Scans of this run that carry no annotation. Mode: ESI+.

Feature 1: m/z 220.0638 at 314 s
(56.0500,45) / (62.9296,9) / (73.0105,5) / (81.0572,7) / (84.0446,69) / (88.0395,100) / (91.0545,10) / (97.0104,3) / (112.0398,11) / (130.0503,95) / (156.1020,4) / (178.0520,7) / (187.8830,19) / (196.8826,8)

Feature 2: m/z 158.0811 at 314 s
(55.0544,56) / (83.0493,100) / (112.1118,3) / (140.1077,11)

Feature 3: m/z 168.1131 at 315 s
(58.0651,4) / (68.0496,16) / (89.0595,3) / (95.0601,39) / (109.0763,100) / (112.0869,6) / (114.0657,21) / (123.0107,5) / (126.1020,13) / (150.1018,10) / (153.0901,3) / (168.1131,39)

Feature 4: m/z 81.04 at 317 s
(53.9978,34) / (54.0343,100) / (56.9606,2) / (57.9930,2)

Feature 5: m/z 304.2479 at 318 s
(53.0027,6) / (55.0544,13) / (69.0700,77) / (71.0492,3) / (83.0858,3) / (85.0286,21) / (111.1164,100) / (199.1686,10)

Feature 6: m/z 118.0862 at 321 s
(53.0389,5) / (58.0656,100) / (72.0445,3) / (72.0811,2) / (76.0754,42) / (100.0754,35) / (118.0858,13)

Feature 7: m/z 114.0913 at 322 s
(55.0179,1) / (55.0543,1) / (58.0651,3) / (69.0335,1) / (69.0700,2) / (72.0811,5) / (79.0538,8) / (86.0599,14) / (86.0711,5) / (96.0809,1) / (114.0912,100)

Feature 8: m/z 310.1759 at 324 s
(56.0498,4) / (65.0387,3) / (83.0607,7) / (84.0444,75) / (85.0286,3) / (91.0543,43) / (101.0714,3) / (129.0653,13) / (130.0500,100) / (136.0754,15) / (147.0767,11) / (247.1079,4) / (248.0897,9) / (265.1201,13)

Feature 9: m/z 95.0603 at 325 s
(53.9978,100) / (54.0344,65) / (67.0289,3) / (95.0601,27)

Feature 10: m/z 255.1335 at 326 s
(53.0389,8) / (56.0498,24) / (81.0336,38) / (82.0653,10) / (84.0443,96) / (84.0809,100) / (109.0285,40) / (126.0554,7) / (130.0500,69) / (150.0912,71) / (167.1173,11) / (213.1251,23) / (237.1234,8) / (255.1333,54)

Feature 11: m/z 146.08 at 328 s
(53.0027,2) / (62.9294,100) / (76.0395,7) / (86.0597,3) / (104.0530,5) / (121.9666,52) / (122.9694,38)

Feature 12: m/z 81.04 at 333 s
(53.9979,35) / (54.0343,100) / (57.0860,2)

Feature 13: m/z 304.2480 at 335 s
(53.0024,7) / (55.0545,13) / (69.0701,77) / (83.0851,3) / (85.0287,7) / (111.1165,100) / (199.1687,15)

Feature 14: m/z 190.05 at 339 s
(59.0494,3) / (89.0382,17) / (98.0602,2) / (116.0499,22) / (116.0711,3) / (134.0596,3) / (144.1013,3) / (162.0551,100) / (173.0815,2) / (190.0487,46)

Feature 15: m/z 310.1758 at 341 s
(56.0499,4) / (83.0601,7) / (84.0445,73) / (91.0544,44) / (101.0704,3) / (129.0654,14) / (130.0502,100) / (136.0755,14) / (147.0769,11) / (219.1121,3) / (247.1077,5) / (248.0903,6) / (265.1165,13)

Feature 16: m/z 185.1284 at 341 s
(69.0334,7) / (70.0650,17) / (98.0601,59) / (100.0754,6) / (125.1076,18) / (126.0915,100) / (143.1185,8) / (170.0801,3) / (185.1288,25)

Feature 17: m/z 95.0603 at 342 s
(53.9978,100) / (54.0343,80) / (68.0497,5) / (95.0600,54)

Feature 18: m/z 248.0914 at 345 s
(56.0498,7) / (65.0387,7) / (84.0444,100) / (91.0542,75) / (102.0548,15) / (130.0500,95) / (131.0690,3) / (137.0792,3) / (162.0219,2)

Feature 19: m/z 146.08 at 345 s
(62.9294,100) / (76.0395,3) / (86.0597,2) / (100.0764,2) / (104.0530,3) / (121.9667,52) / (122.9696,35) / (128.0699,5)

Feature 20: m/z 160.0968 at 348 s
(56.0498,4) / (69.0335,26) / (70.0650,35) / (72.0805,14) / (86.0596,33) / (96.0808,12) / (98.0601,100) / (98.0959,24) / (100.0754,71) / (112.0758,4) / (118.0860,6) / (124.0762,17) / (142.0864,97) / (160.0965,58)

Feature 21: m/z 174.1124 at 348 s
(55.0543,3) / (56.0498,13) / (64.9274,3) / (68.0497,4) / (70.0655,3) / (86.0597,7) / (98.0602,4) / (100.0755,100) / (110.0959,3) / (128.0521,4) / (128.1071,12) / (146.0604,9) / (156.1020,28) / (174.1120,11)

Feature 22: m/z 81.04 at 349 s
(53.9978,36) / (54.0344,100) / (57.0018,2) / (71.9680,3)

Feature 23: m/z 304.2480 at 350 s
(53.0027,7) / (55.0548,15) / (69.0700,87) / (71.0492,3) / (83.0858,4) / (85.0286,6) / (111.1164,100) / (130.0657,6) / (199.1686,13)

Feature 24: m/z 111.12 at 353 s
(53.0027,9) / (55.0543,34) / (69.0701,100) / (83.0600,15)

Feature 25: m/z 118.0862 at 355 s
(53.0027,2) / (58.0656,100) / (59.0735,3) / (72.0445,2) / (76.0760,34) / (100.0755,34) / (118.0861,22)

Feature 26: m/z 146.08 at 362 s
(62.9294,100) / (80.9397,2) / (86.0605,3) / (100.0755,4) / (103.9555,3) / (104.9590,2) / (121.9666,47) / (122.9697,34) / (128.0700,4)

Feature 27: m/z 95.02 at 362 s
(53.9978,100) / (54.0343,81) / (67.0289,3) / (68.0497,12)

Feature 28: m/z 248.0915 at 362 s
(56.0498,7) / (72.0178,5) / (84.0446,96) / (91.0545,71) / (102.0548,9) / (130.0502,100) / (131.0676,8) / (138.9927,5) / (198.9983,6)

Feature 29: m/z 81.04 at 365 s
(53.9979,35) / (54.0344,100)

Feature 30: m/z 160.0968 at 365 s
(55.0547,4) / (56.0498,7) / (57.0337,6) / (69.0335,26) / (70.0650,34) / (72.0811,7) / (86.0604,32) / (96.0810,7) / (98.0601,100) / (98.0960,19) / (100.0754,77) / (124.0758,16) / (142.0864,99) / (160.0965,56)

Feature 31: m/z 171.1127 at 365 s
(55.0543,6) / (57.0574,8) / (72.0447,15) / (72.0811,3) / (83.0852,5) / (84.0446,42) / (84.0813,11) / (89.0708,7) / (108.0805,7) / (125.1078,100) / (126.0917,5) / (130.0504,19) / (130.0872,10) / (171.1136,70)

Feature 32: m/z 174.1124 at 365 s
(56.0498,4) / (57.0701,4) / (64.9274,5) / (70.0655,6) / (71.0492,10) / (86.0597,7) / (86.0961,18) / (98.0602,7) / (100.0754,100) / (109.9482,6) / (128.1071,8) / (132.9652,4) / (156.1018,46) / (174.1142,23)

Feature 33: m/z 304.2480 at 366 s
(53.0027,6) / (55.0547,14) / (69.0700,79) / (83.0858,2) / (85.0286,2) / (111.1163,100) / (130.0657,6) / (199.1678,13)

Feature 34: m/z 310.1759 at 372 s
(56.0499,4) / (65.0387,2) / (83.0601,8) / (84.0446,70) / (91.0544,46) / (101.0705,4) / (129.0656,12) / (130.0502,100) / (136.0755,13) / (147.0771,9) / (219.1121,2) / (247.1075,4) / (248.0912,8) / (265.1163,11)

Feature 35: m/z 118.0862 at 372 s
(58.0656,100) / (59.0731,8) / (76.0754,40) / (100.0755,32) / (118.0860,29)

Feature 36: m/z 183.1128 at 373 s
(56.0498,5) / (58.0655,4) / (68.0497,13) / (96.0442,68) / (98.0602,4) / (98.9839,15) / (100.0753,56) / (123.0924,7) / (124.0761,100) / (141.1021,16) / (183.1127,21)

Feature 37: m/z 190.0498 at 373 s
(59.0494,2) / (85.0383,2) / (89.0390,19) / (98.0602,2) / (115.0613,3) / (116.0497,22) / (130.0249,3) / (149.0230,6) / (157.0161,2) / (162.0550,100) / (190.0511,37)

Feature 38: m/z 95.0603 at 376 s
(53.9978,100) / (54.0343,80) / (68.0497,10) / (87.0241,2) / (95.0601,46)

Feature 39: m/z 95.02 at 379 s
(53.9978,100) / (54.0343,82) / (67.0289,3) / (68.0491,3)

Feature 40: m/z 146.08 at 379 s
(62.9294,100) / (86.0597,3) / (87.0434,2) / (103.9555,2) / (121.9666,44) / (122.9696,37) / (128.0713,2)

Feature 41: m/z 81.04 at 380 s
(53.9977,33) / (54.0343,100) / (74.8849,2)

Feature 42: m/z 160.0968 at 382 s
(56.0498,8) / (68.0496,5) / (69.0335,26) / (70.0650,34) / (72.0810,5) / (86.0597,26) / (96.0810,10) / (98.0601,100) / (98.0961,27) / (100.0754,71) / (101.0598,3) / (124.0760,16) / (142.0864,99) / (160.0965,62)

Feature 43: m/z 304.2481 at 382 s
(53.0023,5) / (55.0544,9) / (69.0700,74) / (83.0851,5) / (111.1164,100) / (130.0657,4) / (199.1687,13)

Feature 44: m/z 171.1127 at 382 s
(55.0547,8) / (57.0578,13) / (72.0446,25) / (83.0858,3) / (84.0445,38) / (84.0810,8) / (89.0707,11) / (105.0375,8) / (107.0331,3) / (108.0805,8) / (112.0758,4) / (125.1076,100) / (130.0499,17) / (171.1132,88)

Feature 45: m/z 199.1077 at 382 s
(53.0027,17) / (55.0543,17) / (69.0700,88) / (70.0649,56) / (111.1164,60) / (121.0760,48) / (125.0705,18) / (133.0757,26) / (135.0914,45) / (151.0871,10) / (158.1549,16) / (163.0868,49) / (181.0959,48) / (199.1069,100)

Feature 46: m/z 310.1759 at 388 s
(56.0499,4) / (83.0599,6) / (84.0445,74) / (91.0544,45) / (101.0704,3) / (129.0655,13) / (130.0502,100) / (136.0754,14) / (147.0769,11) / (219.1121,2) / (247.1073,5) / (248.0904,7) / (265.1204,13)

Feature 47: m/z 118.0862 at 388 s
(58.0652,100) / (59.0731,15) / (76.0754,33) / (100.0755,29) / (118.0860,68)

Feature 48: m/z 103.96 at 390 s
(58.0656,40) / (60.0811,100) / (62.0602,42) / (86.0596,21)

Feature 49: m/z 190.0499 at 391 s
(65.0387,3) / (86.0596,3) / (89.0388,19) / (103.1230,3) / (107.0604,5) / (116.0500,27) / (130.0248,3) / (134.0595,4) / (149.0229,6) / (162.0548,100) / (190.0505,43)

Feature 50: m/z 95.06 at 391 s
(53.9977,100) / (54.0343,82) / (67.0294,4) / (68.0497,3) / (95.0601,39)

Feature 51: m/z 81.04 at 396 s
(53.9978,30) / (54.0343,100)

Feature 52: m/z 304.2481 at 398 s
(53.0027,5) / (55.0547,13) / (69.0700,77) / (83.0851,2) / (111.1163,100) / (130.0657,5) / (199.1684,12)

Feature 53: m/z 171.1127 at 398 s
(55.0543,14) / (57.0574,4) / (72.0448,24) / (83.0851,5) / (84.0445,45) / (84.0810,10) / (89.0707,6) / (105.0365,4) / (107.0320,5) / (108.0805,4) / (112.0758,12) / (125.1077,100) / (130.0503,24) / (171.1132,71)

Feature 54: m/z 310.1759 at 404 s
(56.0499,4) / (65.0387,2) / (83.0601,6) / (84.0445,71) / (91.0544,44) / (101.0714,3) / (129.0656,14) / (130.0502,100) / (136.0755,14) / (147.0767,9) / (219.1121,3) / (247.1075,5) / (248.0903,7) / (265.1159,14)

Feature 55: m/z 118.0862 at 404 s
(58.0656,100) / (59.0732,19) / (72.0445,3) / (76.0760,32) / (100.0755,31) / (118.0860,96)

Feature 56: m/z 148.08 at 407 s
(64.9276,100) / (103.0387,3) / (105.0569,3) / (119.8671,3) / (120.0815,4) / (123.9649,49) / (124.9675,34) / (130.0643,3) / (133.0524,68)

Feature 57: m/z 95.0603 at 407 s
(53.9980,98) / (54.0341,100) / (67.0289,2) / (68.0497,4) / (95.0607,22)

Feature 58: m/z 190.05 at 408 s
(73.9352,3) / (89.0388,21) / (107.0604,4) / (108.0645,5) / (116.0495,25) / (130.0249,4) / (134.0595,3) / (149.0229,6) / (162.0548,100) / (190.0505,43)

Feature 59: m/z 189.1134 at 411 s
(64.9274,7) / (66.0341,48) / (87.0187,4) / (106.9040,4) / (107.0605,100) / (148.0869,41) / (189.1127,72)

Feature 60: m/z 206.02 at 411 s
(64.0851,3) / (66.8886,4) / (81.0336,4) / (81.8907,3) / (103.0545,64) / (131.0489,100) / (132.1775,4)

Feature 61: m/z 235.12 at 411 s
(62.9294,56) / (70.0649,5) / (82.0526,5) / (83.0600,3) / (93.0445,2) / (110.0718,27) / (169.8741,3) / (183.9995,2) / (187.8830,100) / (188.8874,21) / (210.8997,31) / (211.9027,31) / (235.1208,30)

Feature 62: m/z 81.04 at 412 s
(53.9978,46) / (54.0343,100)

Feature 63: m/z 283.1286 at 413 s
(57.0337,4) / (79.0538,3) / (81.0696,4) / (83.0607,3) / (84.0445,46) / (84.0810,8) / (94.0416,9) / (109.0646,100) / (129.0655,3) / (130.0503,36) / (137.0593,31) / (147.0769,4) / (154.0868,10) / (178.0858,13)

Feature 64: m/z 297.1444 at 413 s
(56.0498,6) / (67.0544,6) / (80.0492,14) / (84.0810,40) / (106.0651,6) / (134.0962,100) / (146.0975,13) / (192.1025,49) / (197.1283,11) / (209.1275,8) / (239.1371,27) / (251.1393,6) / (255.1342,12) / (279.1356,7)

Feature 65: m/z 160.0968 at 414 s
(57.0337,6) / (57.0700,6) / (68.0497,5) / (69.0335,28) / (70.0649,31) / (86.0597,25) / (96.0809,7) / (98.0601,100) / (98.0960,29) / (100.0754,42) / (112.0758,6) / (124.0759,13) / (142.0863,97) / (160.0965,59)

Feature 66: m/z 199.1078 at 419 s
(61.0286,7) / (66.0342,21) / (108.0679,17) / (109.0766,22) / (111.0556,6) / (121.0763,59) / (125.0708,17) / (133.0759,31) / (135.0919,51) / (137.0719,8) / (151.0871,10) / (163.0874,56) / (181.0968,39) / (199.1077,100)

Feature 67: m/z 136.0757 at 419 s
(53.0390,16) / (65.0388,4) / (67.0181,3) / (68.0498,6) / (77.0906,2) / (80.0492,6) / (91.0546,100) / (92.0500,57) / (95.0128,4) / (95.0604,24) / (108.0444,16) / (136.0757,14)

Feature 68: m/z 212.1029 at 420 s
(58.0656,10) / (68.0498,7) / (70.0651,46) / (72.0806,7) / (83.0601,11) / (90.0914,5) / (109.0765,8) / (121.0760,11) / (123.0110,9) / (124.0869,49) / (138.1032,24) / (166.0975,72) / (170.0927,9) / (212.1021,100)

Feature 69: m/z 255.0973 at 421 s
(53.0389,10) / (56.0499,8) / (81.0336,48) / (83.0607,4) / (84.0444,100) / (84.0810,10) / (109.0287,43) / (126.0553,12) / (129.0652,4) / (130.0500,79) / (147.0764,4) / (150.0911,7) / (213.1250,3) / (238.0716,3)

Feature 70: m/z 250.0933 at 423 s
(67.0182,2) / (94.0399,3) / (119.0350,10) / (136.0619,100) / (137.0457,6) / (250.0930,12)

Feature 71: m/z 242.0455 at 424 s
(77.9737,3) / (82.0645,3) / (97.8973,2) / (114.0659,22) / (136.0499,5) / (139.0234,30) / (152.0320,100) / (162.0551,3) / (166.0974,3) / (196.0961,11) / (201.0074,31) / (224.1055,5) / (224.1278,5)

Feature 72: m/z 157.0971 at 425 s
(55.0183,8) / (57.0337,8) / (70.0655,9) / (71.0493,91) / (83.0607,7) / (95.0598,12) / (98.0601,18) / (99.0437,61) / (111.0554,15) / (111.0919,11) / (115.0867,12) / (116.0710,100) / (117.0546,8) / (157.0976,21)

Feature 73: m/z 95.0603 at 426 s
(53.9978,100) / (54.0343,70) / (68.0497,16) / (95.0600,75)

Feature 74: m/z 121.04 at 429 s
(66.0341,22) / (80.0491,5) / (93.0446,86) / (121.0395,100)

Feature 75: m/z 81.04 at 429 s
(53.9979,32) / (54.0344,100)

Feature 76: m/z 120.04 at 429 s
(65.0388,65) / (92.0497,100) / (110.0597,2)

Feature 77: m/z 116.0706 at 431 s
(55.0183,7) / (57.0336,10) / (70.0649,3) / (71.0493,100) / (88.0393,6) / (98.0601,8) / (99.0438,45) / (100.0756,19) / (102.0547,9) / (116.0710,31)

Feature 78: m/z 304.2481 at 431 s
(53.0024,7) / (55.0544,12) / (69.0700,74) / (84.0441,7) / (85.0286,17) / (91.0543,3) / (103.0546,5) / (111.1164,100) / (130.0656,58) / (147.0768,4) / (199.1689,11)

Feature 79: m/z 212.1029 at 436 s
(58.0652,18) / (70.0651,21) / (72.0806,12) / (83.0601,22) / (90.0913,9) / (96.0683,7) / (97.0757,8) / (109.0765,21) / (123.0108,13) / (124.0868,100) / (125.0705,22) / (166.0974,27) / (170.0926,20) / (195.0762,19)

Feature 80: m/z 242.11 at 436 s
(83.0492,11) / (114.0656,41) / (124.0867,3) / (136.0514,7) / (139.0233,33) / (152.0318,100) / (158.9179,2) / (166.0974,4) / (184.0043,2) / (201.0073,41) / (212.1018,4) / (224.1024,3) / (242.1133,24)

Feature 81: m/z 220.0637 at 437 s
(56.0499,47) / (74.0239,5) / (80.0492,2) / (81.0572,6) / (84.0445,63) / (88.0394,100) / (97.0105,2) / (112.0397,10) / (114.0369,4) / (130.0502,97) / (162.0220,2) / (178.0543,4) / (187.8832,4) / (203.1107,2)

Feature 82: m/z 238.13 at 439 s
(57.0338,3) / (64.9276,54) / (117.0547,15) / (173.8678,7) / (191.8784,100) / (197.0662,3) / (214.8948,58)

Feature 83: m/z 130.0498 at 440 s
(56.0498,71) / (84.0444,100) / (88.0393,61) / (92.0153,4) / (93.9473,4) / (130.0502,33)

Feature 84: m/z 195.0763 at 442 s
(65.0388,19) / (92.0497,33) / (120.0441,100)

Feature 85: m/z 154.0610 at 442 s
(68.0130,52) / (69.0449,10) / (80.0491,4) / (95.0241,70) / (95.0601,5) / (96.0443,2) / (110.0597,2) / (110.0707,3) / (111.0631,4) / (112.0510,51) / (126.0557,8) / (127.0587,5) / (136.0497,40) / (154.0602,100)

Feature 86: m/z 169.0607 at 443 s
(54.0343,9) / (56.0498,2) / (68.0499,4) / (81.0447,5) / (84.0444,4) / (95.0601,19) / (96.0443,3) / (96.0684,15) / (97.0758,21) / (100.0757,6) / (123.0548,100) / (125.0705,23) / (169.0600,19)

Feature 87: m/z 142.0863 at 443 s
(56.0499,6) / (68.0498,77) / (70.0649,2) / (82.0653,3) / (96.0810,63) / (100.0756,13) / (114.0553,4) / (142.0865,100)

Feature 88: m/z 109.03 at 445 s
(62.9901,100) / (65.0055,52) / (109.0321,35)

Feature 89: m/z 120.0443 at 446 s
(65.0388,68) / (92.0497,100) / (120.0441,71)

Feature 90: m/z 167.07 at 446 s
(57.0337,4) / (57.0700,5) / (67.0544,14) / (85.0650,100) / (103.0754,5) / (121.0761,4) / (124.0513,5) / (149.0622,10)

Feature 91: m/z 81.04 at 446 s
(53.9978,41) / (54.0342,100) / (77.0738,2)

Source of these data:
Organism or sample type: Homo sapiens
Instrument: Q Exactive
Smoking: NonSmoker
Material: urine
Extract: chloroform/methanol/water (1:3:1)
Clinical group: resistant hypertension patients
Method: pHILIC, Q Exactive, positive mode MS/MS
Data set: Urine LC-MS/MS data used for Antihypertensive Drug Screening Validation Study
